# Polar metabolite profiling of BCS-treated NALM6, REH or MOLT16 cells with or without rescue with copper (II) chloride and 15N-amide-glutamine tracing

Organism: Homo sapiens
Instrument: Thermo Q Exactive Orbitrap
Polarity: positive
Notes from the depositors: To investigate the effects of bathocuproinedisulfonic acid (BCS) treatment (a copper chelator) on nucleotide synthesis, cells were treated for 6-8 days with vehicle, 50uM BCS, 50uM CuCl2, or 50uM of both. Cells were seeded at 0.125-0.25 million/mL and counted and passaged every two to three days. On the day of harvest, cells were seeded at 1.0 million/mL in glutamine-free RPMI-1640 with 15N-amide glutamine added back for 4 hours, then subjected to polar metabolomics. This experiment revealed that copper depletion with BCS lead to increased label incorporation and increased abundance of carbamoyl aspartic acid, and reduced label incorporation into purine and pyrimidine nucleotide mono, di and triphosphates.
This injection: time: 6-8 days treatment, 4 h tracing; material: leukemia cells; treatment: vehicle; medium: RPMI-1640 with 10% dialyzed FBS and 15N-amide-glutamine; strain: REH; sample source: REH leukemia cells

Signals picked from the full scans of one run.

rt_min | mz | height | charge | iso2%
8.50 | 124.100 | 2.1e5 | - | -
8.52 | 124.051 | 4.3e5 | - | -
8.54 | 209.077 | 8.0e5 | - | -
8.54 | 164.056 | 7.9e5 | - | -
8.54 | 210.061 | 7.9e5 | - | -
8.54 | 195.062 | 3.3e5 | - | -
8.54 | 118.050 | 2.8e5 | - | -
8.54 | 308.077 | 2.4e5 | - | -
8.54 | 100.039 | 1.9e5 | - | -
8.54 | 139.119 | 1.3e5 | - | -
8.54 | 233.113 | 1.0e5 | - | -
8.57 | 162.076 | 9.1e5 | - | -
8.57 | 239.066 | 8.9e5 | - | -
8.57 | 277.102 | 8.8e5 | - | -
8.57 | 191.103 | 8.7e5 | - | -
8.57 | 158.154 | 8.6e5 | - | -
8.57 | 236.076 | 7.5e5 | - | -
8.57 | 292.113 | 7.3e5 | - | -
8.57 | 139.050 | 7.3e5 | - | -
8.57 | 262.091 | 7.2e5 | - | -
8.57 | 305.097 | 7.0e5 | - | -
8.57 | 183.077 | 6.7e5 | - | -
8.57 | 190.072 | 5.5e5 | - | -
8.57 | 221.113 | 5.5e5 | - | -
8.57 | 245.076 | 5.3e5 | - | -
8.57 | 265.102 | 5.2e5 | - | -
8.57 | 227.066 | 5.1e5 | - | -
8.57 | 364.097 | 4.9e5 | - | -
8.57 | 213.087 | 4.8e5 | - | -
8.57 | 171.077 | 4.7e5 | - | -
8.57 | 273.071 | 4.5e5 | - | -
8.57 | 303.081 | 4.5e5 | - | -
8.57 | 258.060 | 4.4e5 | - | -
8.57 | 153.066 | 4.3e5 | - | -
8.57 | 291.051 | 4.2e5 | - | -
8.57 | 302.097 | 4.2e5 | - | -
8.57 | 214.091 | 3.4e5 | - | -
8.57 | 259.092 | 3.2e5 | - | -
8.57 | 204.050 | 3.1e5 | - | -
8.57 | 215.103 | 3.1e5 | - | -
8.57 | 382.077 | 3.0e5 | - | -
8.57 | 255.061 | 2.9e5 | - | -
8.57 | 161.092 | 2.8e5 | - | -
8.57 | 336.072 | 2.8e5 | - | -
8.57 | 211.071 | 2.7e5 | - | -
8.57 | 176.056 | 2.6e5 | - | -
8.57 | 319.112 | 2.6e5 | - | -
8.57 | 372.138 | 2.4e5 | - | -
8.57 | 126.055 | 2.4e5 | - | -
8.57 | 129.018 | 2.3e5 | - | -
8.57 | 320.096 | 2.3e5 | - | -
8.57 | 358.123 | 2.2e5 | - | -
8.57 | 335.107 | 2.2e5 | - | -
8.57 | 272.087 | 2.2e5 | - | -
8.57 | 196.061 | 2.1e5 | - | -
8.57 | 234.061 | 2.1e5 | - | -
8.57 | 337.087 | 2.0e5 | - | -
8.57 | 217.046 | 1.9e5 | - | -
8.57 | 243.060 | 1.9e5 | - | -
8.57 | 363.083 | 1.9e5 | - | -
8.57 | 181.061 | 1.9e5 | - | -
8.57 | 291.118 | 1.8e5 | - | -
8.57 | 329.096 | 1.7e5 | - | -
8.57 | 381.052 | 1.7e5 | - | -
8.57 | 189.051 | 1.7e5 | - | -
8.57 | 274.092 | 1.7e5 | - | -
8.57 | 361.123 | 1.7e5 | - | -
8.57 | 200.056 | 1.7e5 | - | -
8.57 | 245.113 | 1.7e5 | - | -
8.57 | 184.061 | 1.7e5 | - | -
8.57 | 260.087 | 1.6e5 | - | -
8.57 | 186.040 | 1.5e5 | - | -
8.57 | 332.108 | 1.5e5 | - | -
8.57 | 214.083 | 1.5e5 | - | -
8.57 | 186.088 | 1.4e5 | - | -
8.57 | 312.091 | 1.4e5 | - | -
8.57 | 331.112 | 1.4e5 | - | -
8.57 | 244.092 | 1.4e5 | - | -
8.57 | 195.088 | 1.2e5 | - | -
8.59 | 264.071 | 9.0e5 | - | -
8.59 | 147.029 | 8.4e5 | - | -
8.59 | 248.076 | 8.2e5 | - | -
8.59 | 220.082 | 8.0e5 | - | -
8.59 | 208.082 | 7.6e5 | - | -
8.59 | 268.102 | 7.6e5 | - | -
8.59 | 206.102 | 6.3e5 | - | -
8.59 | 142.050 | 6.3e5 | - | -
8.59 | 266.086 | 6.2e5 | - | -
8.59 | 321.091 | 6.1e5 | - | -
8.59 | 719.054 | 5.8e5 | - | -
8.59 | 206.066 | 5.7e5 | - | -
8.59 | 260.076 | 5.7e5 | - | -
8.59 | 245.065 | 5.4e5 | - | -
8.59 | 430.090 | 5.1e5 | - | -
8.59 | 336.052 | 5.1e5 | - | -
8.59 | 128.034 | 4.6e5 | - | -
8.59 | 306.081 | 4.5e5 | - | -
8.59 | 316.063 | 4.5e5 | - | -
8.59 | 146.045 | 4.5e5 | - | -
8.59 | 288.070 | 4.4e5 | - | -
8.59 | 318.080 | 4.3e5 | - | -
8.59 | 346.056 | 4.2e5 | - | -
8.59 | 261.071 | 4.2e5 | - | -
8.59 | 175.072 | 4.2e5 | - | -
8.59 | 246.060 | 4.2e5 | - | -
8.59 | 444.055 | 4.0e5 | - | -
8.59 | 162.040 | 3.9e5 | - | -
8.59 | 149.071 | 3.9e5 | - | -
8.59 | 239.139 | 3.6e5 | - | -
8.59 | 216.087 | 3.6e5 | - | -
8.59 | 177.044 | 3.6e5 | - | -
8.59 | 140.034 | 3.6e5 | - | -
8.59 | 307.065 | 3.5e5 | - | -
8.59 | 315.080 | 3.5e5 | - | -
8.59 | 285.046 | 3.1e5 | - | -
8.59 | 285.071 | 3.1e5 | - | -
8.59 | 347.057 | 3.0e5 | - | -
8.59 | 147.077 | 3.0e5 | - | -
8.59 | 464.083 | 2.9e5 | - | -
8.59 | 364.067 | 2.9e5 | - | -
8.59 | 415.080 | 2.8e5 | - | -
8.59 | 188.056 | 2.7e5 | - | -
8.59 | 292.065 | 2.6e5 | - | -
8.59 | 469.038 | 2.6e5 | - | -
8.59 | 289.054 | 2.6e5 | - | -
8.59 | 403.097 | 2.5e5 | - | -
8.59 | 291.068 | 2.5e5 | - | -
8.59 | 344.057 | 2.5e5 | - | -
8.59 | 195.077 | 2.4e5 | - | -
8.59 | 433.091 | 2.4e5 | - | -
8.59 | 184.024 | 2.4e5 | - | -
8.59 | 280.102 | 2.3e5 | - | -
8.59 | 357.071 | 2.3e5 | - | -
8.59 | 417.113 | 2.3e5 | - | -
8.59 | 246.001 | 2.3e5 | - | -
8.59 | 393.049 | 2.3e5 | - | -
8.59 | 291.081 | 2.3e5 | - | -
8.59 | 433.108 | 2.2e5 | - | -
8.59 | 157.013 | 2.2e5 | - | -
8.59 | 136.040 | 2.2e5 | - | -
8.59 | 373.123 | 2.1e5 | - | -
8.59 | 401.067 | 2.1e5 | - | -
8.59 | 227.103 | 2.1e5 | - | -
8.59 | 397.072 | 2.1e5 | - | -
8.59 | 308.097 | 2.0e5 | - | -
8.59 | 144.029 | 2.0e5 | - | -
8.59 | 401.213 | 2.0e5 | - | -
8.59 | 369.022 | 2.0e5 | - | -
8.59 | 160.024 | 1.9e5 | - | -
8.59 | 349.086 | 1.8e5 | - | -
8.59 | 392.118 | 1.8e5 | - | -
8.59 | 297.068 | 1.8e5 | - | -
8.59 | 324.091 | 1.8e5 | - | -
8.59 | 243.048 | 1.7e5 | - | -
8.59 | 456.070 | 1.7e5 | - | -
8.59 | 256.263 | 1.6e5 | - | -
8.59 | 124.040 | 1.6e5 | - | -
8.59 | 182.045 | 1.6e5 | - | -
8.59 | 714.059 | 1.6e5 | - | -
8.59 | 285.093 | 1.5e5 | - | -
8.59 | 375.090 | 1.5e5 | - | -
8.59 | 261.059 | 1.5e5 | - | -
8.59 | 378.101 | 1.5e5 | - | -
8.59 | 354.102 | 1.5e5 | - | -
8.59 | 228.050 | 1.5e5 | - | -
8.59 | 300.069 | 1.5e5 | - | -
8.59 | 167.034 | 1.4e5 | - | -
8.59 | 310.111 | 1.4e5 | - | -
8.59 | 351.102 | 1.4e5 | - | -
8.59 | 339.101 | 1.4e5 | - | -
8.59 | 345.091 | 1.4e5 | - | -
8.59 | 404.128 | 1.3e5 | - | -
8.59 | 365.117 | 1.1e5 | - | -
8.64 | 85.040 | 3.7e5 | - | -
8.64 | 72.068 | 1.5e5 | - | -
8.64 | 97.064 | 1.4e5 | - | -
8.67 | 340.046 | 9.1e5 | - | -
8.67 | 213.099 | 6.9e5 | - | -
8.67 | 446.052 | 5.0e5 | - | -
8.67 | 349.123 | 4.8e5 | - | -
8.67 | 342.043 | 4.6e5 | - | -
8.67 | 179.041 | 3.8e5 | - | -
8.67 | 375.197 | 2.0e5 | - | -
8.67 | 264.078 | 1.5e5 | - | -
8.67 | 135.055 | 1.4e5 | - | -
8.67 | 225.087 | 1.2e5 | - | -
8.67 | 152.034 | 1.1e5 | - | -
8.69 | 197.056 | 5.9e5 | - | -
8.69 | 411.119 | 4.9e5 | - | -
8.69 | 143.045 | 4.5e5 | - | -
8.69 | 170.045 | 2.7e5 | - | -
8.69 | 132.025 | 2.5e5 | - | -
8.69 | 111.019 | 2.4e5 | - | -
8.69 | 149.035 | 2.2e5 | - | -
8.69 | 435.116 | 2.0e5 | - | -
8.69 | 760.578 | 1.9e5 | - | -
8.69 | 332.145 | 1.7e5 | - | -
8.69 | 204.064 | 1.7e5 | - | -
8.69 | 198.186 | 1.4e5 | - | -
8.72 | 399.249 | 3.4e5 | - | -
